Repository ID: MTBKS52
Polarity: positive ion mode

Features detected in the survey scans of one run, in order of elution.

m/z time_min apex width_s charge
678.686 15.58 4.6e1 2 -
546.498 15.58 3.3e1 17 -
588.540 15.58 5.2e1 3 -
615.398 15.58 4.3e1 5 -
577.544 15.58 3.4e1 4 -
628.580 15.58 3.0e1 6 -
700.669 15.58 2.4e1 6 -
538.532 15.59 7.2e1 19 -
636.634 15.59 5.5e1 8 -
567.562 15.59 3.5e1 6 -
531.275 15.59 3.5e1 2 -
680.685 15.59 3.3e1 5 -
546.488 15.59 3.2e1 6 -
317.206 15.59 2.5e1 4 -
523.503 15.59 2.4e1 6 -
138.981 15.59 2.3e1 5 -
732.740 15.59 2.1e1 10 -
633.415 15.60 6.9e1 5 -
144.985 15.60 5.9e1 6 -
646.619 15.60 4.8e1 16 -
616.582 15.60 3.8e1 10 -
621.610 15.60 3.6e1 13 -
652.655 15.60 3.4e1 4 -
535.497 15.60 2.4e1 11 -
720.727 15.60 2.1e1 6 -
699.654 15.60 2.1e1 3 -
616.411 15.61 3.8e1 7 -
553.547 15.61 3.5e1 7 -
441.291 15.61 2.7e1 5 -
498.509 15.61 2.5e1 5 -
511.501 15.61 2.1e1 5 -
594.593 15.62 6.3e1 12 -
615.410 15.62 4.6e1 4 -
508.485 15.62 4.1e1 17 -
115.965 15.62 4.0e1 11 -
549.529 15.62 2.6e1 5 -
661.636 15.62 2.2e1 3 -
698.651 15.62 2.1e1 6 -
606.592 15.63 6.5e1 24 -
524.523 15.63 5.9e1 6 -
614.569 15.63 3.1e1 6 -
184.987 15.64 8.7e1 22 -
662.656 15.64 4.2e1 15 -
601.552 15.64 2.2e1 3 -
540.544 15.64 6.1e1 25 -
632.608 15.64 5.2e1 8 -
548.518 15.64 5.0e1 8 1
610.624 15.64 4.9e1 24 -
596.608 15.64 4.7e1 8 1
607.596 15.64 4.3e1 9 -
591.560 15.64 4.2e1 15 -
609.615 15.64 3.7e1 7 -
658.640 15.64 3.5e1 5 -
535.508 15.64 2.3e1 9 -
657.594 15.64 2.2e1 5 -
937.585 15.65 9.3e1 14 1
576.547 15.65 6.7e1 15 -
618.596 15.65 5.2e1 21 -
608.613 15.65 5.1e1 4 -
684.645 15.65 3.2e1 5 -
704.695 15.65 3.0e1 9 -
581.585 15.65 2.8e1 6 -
570.592 15.65 2.5e1 6 -
186.978 15.66 4.3e1 5 -
505.253 15.66 3.8e1 18 -
567.558 15.66 3.7e1 4 -
494.467 15.66 3.0e1 6 -
583.600 15.66 2.7e1 3 -
677.667 15.66 2.4e1 4 -
651.651 15.66 2.4e1 5 -
587.532 15.66 2.1e1 5 -
406.332 15.67 6.7e1 5 -
606.589 15.67 6.1e1 4 -
595.589 15.67 3.4e1 4 -
647.632 15.67 3.2e1 4 -
484.490 15.67 2.5e1 4 -
449.271 15.67 2.1e1 4 -
531.400 15.68 5.1e1 4 -
652.669 15.68 4.6e1 5 -
551.535 15.68 4.0e1 57 -
520.483 15.68 3.1e1 15 -
482.465 15.68 3.0e1 8 -
645.611 15.68 2.9e1 6 -
661.634 15.68 2.5e1 3 -
165.990 15.68 2.5e1 2 -
692.702 15.68 2.2e1 5 -
215.124 15.68 2.1e1 3 -
624.636 15.69 5.3e1 3 -
630.597 15.69 4.7e1 2 -
522.494 15.69 4.7e1 3 -
686.658 15.69 3.2e1 4 -
927.239 15.69 2.7e1 15 -
637.642 15.69 3.3e1 17 -
714.679 15.69 2.2e1 5 -
650.653 15.70 5.6e1 7 -
548.510 15.70 4.8e1 4 -
690.685 15.70 4.3e1 10 -
605.582 15.70 4.1e1 15 -
688.679 15.70 4.0e1 6 -
644.618 15.70 3.7e1 3 -
366.269 15.70 2.5e1 3 -
676.675 15.71 3.9e1 21 -
718.719 15.71 2.7e1 6 1
580.579 15.72 8.6e1 24 1
140.997 15.72 5.6e1 8 -
588.551 15.72 4.9e1 18 -
529.363 15.72 4.2e1 3 -
574.528 15.72 3.9e1 8 -
600.556 15.72 3.6e1 9 -
284.912 15.72 2.2e1 6 -
625.636 15.73 2.5e1 6 -
561.512 15.73 2.4e1 2 -
687.657 15.73 2.3e1 5 -
624.645 15.74 5.8e1 4 -
666.673 15.74 4.7e1 5 -
658.632 15.74 3.7e1 8 -
546.497 15.74 3.2e1 7 -
514.530 15.74 2.5e1 7 -
485.334 15.75 4.9e1 5 -
614.558 15.75 3.9e1 7 -
623.626 15.75 3.8e1 13 -
555.566 15.75 3.4e1 7 -
684.635 15.75 2.5e1 3 -
575.533 15.75 2.3e1 4 -
550.532 15.75 7.8e1 44 -
146.982 15.75 3.2e1 15 -
765.467 15.75 2.9e1 5 -
427.303 15.75 2.7e1 6 -
597.612 15.75 2.7e1 3 -
671.638 15.75 2.4e1 3 -
601.424 15.75 2.2e1 3 -
606.599 15.76 8.5e1 12 -
562.538 15.76 6.4e1 11 -
636.643 15.76 5.9e1 10 -
649.650 15.76 3.5e1 4 -
633.614 15.76 3.5e1 4 -
663.652 15.76 3.2e1 13 -
365.112 15.76 2.3e1 4 -
975.572 15.77 8.7e1 4 -
594.595 15.77 6.8e1 5 -
610.626 15.77 6.2e1 3 -
529.252 15.77 5.4e1 16 -
658.619 15.77 4.1e1 7 -
645.619 15.77 2.7e1 5 -
399.219 15.77 2.6e1 4 -
627.558 15.77 2.4e1 5 -
698.650 15.77 2.4e1 4 -
354.194 15.78 8.4e1 5 -
634.626 15.78 7.2e1 23 -
609.608 15.78 3.9e1 6 -
977.577 15.78 3.6e1 3 -
607.427 15.78 3.6e1 3 -
631.600 15.78 3.2e1 5 -
1167.681 15.78 2.7e1 8 -
618.429 15.78 2.2e1 5 -
471.242 15.79 5.4e1 3 -
522.503 15.79 4.8e1 7 -
619.596 15.79 3.7e1 32 -
531.275 15.79 3.5e1 4 -
733.437 15.79 3.5e1 5 -
601.546 15.79 3.4e1 6 -
629.569 15.79 3.2e1 4 -
493.242 15.79 3.1e1 13 -
700.672 15.79 2.7e1 8 -
535.508 15.79 2.5e1 5 -
732.428 15.79 2.2e1 4 -
598.623 15.79 2.1e1 8 -
970.607 15.79 2.1e1 3 -
522.494 15.80 5.0e1 4 -
678.685 15.80 4.6e1 5 -
413.268 15.80 4.3e1 7 -
782.575 15.80 2.7e1 16 -
531.265 15.80 2.5e1 7 -
506.470 15.80 2.3e1 7 -
558.496 15.80 2.3e1 6 -
142.988 15.80 2.2e1 8 -
636.632 15.80 6.3e1 3 -
618.604 15.80 6.0e1 4 -
588.544 15.80 5.2e1 8 -
676.664 15.80 5.1e1 4 -
529.371 15.80 4.1e1 7 -
595.596 15.80 4.0e1 6 -
584.607 15.80 2.4e1 6 -
524.515 15.81 6.7e1 18 1
548.522 15.81 5.3e1 12 -
630.593 15.81 4.9e1 7 -
638.655 15.81 4.2e1 3 -
611.632 15.81 2.7e1 6 -
718.710 15.81 2.2e1 4 -
540.550 15.82 6.0e1 6 -
471.251 15.82 5.5e1 6 -
510.493 15.82 4.7e1 6 -
631.588 15.82 3.7e1 24 -
690.684 15.82 3.3e1 3 -
728.700 15.82 3.1e1 9 -
645.605 15.82 3.0e1 5 -
650.660 15.83 5.6e1 7 -
610.619 15.83 5.1e1 4 -
651.644 15.83 3.8e1 7 -
546.508 15.83 3.3e1 13 -
675.662 15.83 2.2e1 4 -
538.538 15.84 7.4e1 5 1
536.518 15.84 5.9e1 17 -
562.530 15.84 5.6e1 63 -
534.496 15.84 4.4e1 6 -
605.589 15.84 3.9e1 7 -
672.639 15.84 3.8e1 28 -
670.620 15.84 3.6e1 8 -
633.604 15.84 3.1e1 6 -
223.992 15.84 3.1e1 7 -
146.978 15.84 2.9e1 5 -
702.672 15.84 2.9e1 7 -
523.514 15.84 2.5e1 3 -
676.672 15.85 4.8e1 3 -
692.687 15.85 4.1e1 6 -
651.662 15.85 3.9e1 7 -
704.712 15.85 2.8e1 5 -
712.675 15.85 2.5e1 8 -
643.594 15.85 2.4e1 6 -
554.565 15.86 6.4e1 26 -
624.639 15.86 5.7e1 7 -
563.530 15.86 4.0e1 11 -
688.673 15.86 3.8e1 10 -
186.981 15.86 2.8e1 4 -
528.545 15.86 2.2e1 8 -
635.630 15.86 4.4e1 7 -
644.611 15.86 4.4e1 6 -
494.456 15.86 3.9e1 7 -
629.560 15.86 3.2e1 5 -
532.489 15.86 3.0e1 9 -
618.594 15.87 7.0e1 24 -
538.531 15.87 6.6e1 4 -
630.592 15.87 5.5e1 15 -
485.340 15.87 5.1e1 9 -
618.412 15.87 3.5e1 5 -
635.621 15.87 3.5e1 4 -
686.643 15.87 2.9e1 4 -
546.502 15.87 2.9e1 3 -
385.235 15.87 2.1e1 5 -
493.233 15.87 2.1e1 8 -
648.639 15.88 6.6e1 37 1
582.588 15.88 6.2e1 11 -
600.417 15.88 5.5e1 2 -
563.536 15.88 3.8e1 18 -
628.584 15.88 3.7e1 16 -
633.421 15.88 3.5e1 7 -
618.424 15.88 3.2e1 3 -
535.494 15.88 2.8e1 8 -
381.219 15.88 2.7e1 4 -
827.486 15.88 2.6e1 4 -
587.533 15.88 2.2e1 2 -
568.578 15.89 8.1e1 48 -
380.209 15.89 7.4e1 3 -
652.664 15.89 5.0e1 15 -
738.496 15.89 3.9e1 5 -
572.510 15.89 2.9e1 12 -
273.169 15.89 2.6e1 4 -
649.411 15.89 2.3e1 5 -
831.515 15.89 2.2e1 6 -
578.565 15.90 8.1e1 26 1
540.546 15.90 5.2e1 31 1
560.517 15.90 4.7e1 27 -
141.984 15.90 4.6e1 6 -
738.474 15.90 3.3e1 5 -
694.700 15.90 2.9e1 6 -
732.735 15.90 2.3e1 7 -
590.562 15.91 8.2e1 19 1
638.651 15.91 5.2e1 6 -
539.532 15.91 3.2e1 9 -
614.569 15.91 3.1e1 5 -
680.696 15.91 3.0e1 4 -
679.690 15.91 2.7e1 4 -
657.616 15.91 2.5e1 6 -
831.530 15.91 2.1e1 4 -
634.617 15.91 6.8e1 8 -
602.567 15.91 6.2e1 39 -
610.619 15.91 5.8e1 3 -
562.537 15.91 5.8e1 6 -
607.592 15.91 5.1e1 14 -
397.293 15.91 5.0e1 12 1
520.490 15.91 3.5e1 7 -
555.566 15.91 3.5e1 16 -
617.576 15.91 3.3e1 6 -
525.521 15.91 3.1e1 8 -
229.137 15.91 2.1e1 5 -
664.669 15.92 5.6e1 36 -
522.499 15.92 5.1e1 13 -
113.015 15.92 4.8e1 8 -
605.578 15.92 4.5e1 7 -
537.518 15.92 2.5e1 3 -
523.359 15.93 8.6e1 3 -
441.312 15.93 8.2e1 10 1
688.665 15.93 4.6e1 14 -
611.483 15.93 4.3e1 5 -
658.617 15.93 4.1e1 6 -
577.554 15.93 3.4e1 2 -
464.403 15.93 3.2e1 5 -
647.623 15.93 3.2e1 7 -
436.363 15.93 2.5e1 3 -
553.563 15.94 3.5e1 4 -
782.558 15.94 3.5e1 9 -
670.626 15.94 3.1e1 3 -
103.957 15.94 2.7e1 20 -
693.702 15.94 2.2e1 5 -
636.640 15.95 6.8e1 13 1
611.469 15.95 4.0e1 7 -
512.521 15.95 3.8e1 8 1
659.620 15.95 3.2e1 4 -
696.642 15.95 2.6e1 6 -
145.960 15.95 2.5e1 4 -
594.591 15.96 8.4e1 21 -
552.547 15.96 8.0e1 32 -
616.581 15.96 6.2e1 38 1
646.623 15.96 5.7e1 12 -
635.637 15.96 4.7e1 3 -
584.605 15.96 3.0e1 6 -
583.600 15.96 2.9e1 4 -
653.675 15.96 2.7e1 6 -
182.190 15.96 2.3e1 10 -
593.582 15.97 5.0e1 30 -
534.501 15.97 3.8e1 7 -
633.617 15.97 3.8e1 8 -
508.480 15.97 3.0e1 4 -
528.536 15.97 2.1e1 9 -
603.416 15.97 2.1e1 4 -
544.488 15.97 2.1e1 9 -
564.546 15.97 8.5e1 36 -
674.650 15.97 4.3e1 12 -
656.611 15.97 3.9e1 8 -
589.543 15.97 3.8e1 2 -
569.590 15.97 2.9e1 3 -
706.720 15.97 2.8e1 5 -
471.246 15.98 4.7e1 12 -
496.479 15.98 2.8e1 8 -
615.405 15.99 6.5e1 4 -
616.412 15.99 6.3e1 4 -
633.413 15.99 6.3e1 6 1
662.650 15.99 5.6e1 17 -
567.570 15.99 4.8e1 3 -
512.513 15.99 3.9e1 18 -
413.272 15.99 3.7e1 6 -
140.998 15.99 3.5e1 6 -
467.273 15.99 2.7e1 4 -
650.405 15.99 2.5e1 3 -
569.381 15.99 2.5e1 6 -
661.414 15.99 2.4e1 3 -
523.496 15.99 2.3e1 6 -
621.428 15.99 2.2e1 6 -
550.538 16.00 5.7e1 5 -
184.988 16.00 5.4e1 19 -
666.392 16.00 3.8e1 2 -
614.557 16.00 3.8e1 15 -
718.725 16.00 2.9e1 4 -
317.206 16.00 2.5e1 3 -
228.195 16.01 5.3e1 4 -
581.580 16.01 4.3e1 11 -
284.180 16.01 3.6e1 3 -
677.673 16.01 3.2e1 7 -
141.982 16.01 3.0e1 6 -
589.554 16.01 2.7e1 3 -
439.265 16.02 6.6e1 3 -
407.271 16.02 6.0e1 4 -
554.567 16.02 5.4e1 5 -
663.660 16.02 3.2e1 11 -
675.651 16.02 2.4e1 4 -
525.514 16.02 2.1e1 4 -
275.273 16.02 8.8e1 5 -
604.573 16.02 7.7e1 6 -
641.592 16.02 6.1e1 5 -
634.627 16.02 6.0e1 3 -
574.522 16.02 4.4e1 4 -
607.601 16.02 4.1e1 5 -
140.994 16.02 3.5e1 9 -
647.617 16.02 3.2e1 4 -
186.981 16.02 2.6e1 9 -
668.597 16.02 2.5e1 4 -
611.628 16.02 2.3e1 6 -
636.648 16.03 6.4e1 6 -
642.598 16.03 4.8e1 7 -
567.563 16.03 4.4e1 19 -
603.566 16.03 3.7e1 8 -
494.464 16.03 3.0e1 8 1
728.688 16.03 2.3e1 3 -
669.599 16.03 2.3e1 10 -
550.527 16.04 6.3e1 4 -
536.515 16.04 5.7e1 36 1
901.550 16.04 4.9e1 4 -
649.637 16.05 5.2e1 10 -
686.656 16.05 4.4e1 9 -
581.590 16.05 4.0e1 5 -
659.627 16.05 2.8e1 7 -
634.623 16.06 8.2e1 6 -
690.684 16.06 3.9e1 4 -
628.583 16.06 3.8e1 14 -
670.624 16.06 3.4e1 14 -
712.672 16.06 3.3e1 4 -
714.680 16.06 3.0e1 6 -
811.499 16.07 8.2e1 5 -
638.655 16.07 6.1e1 11 -
674.664 16.07 4.3e1 3 -
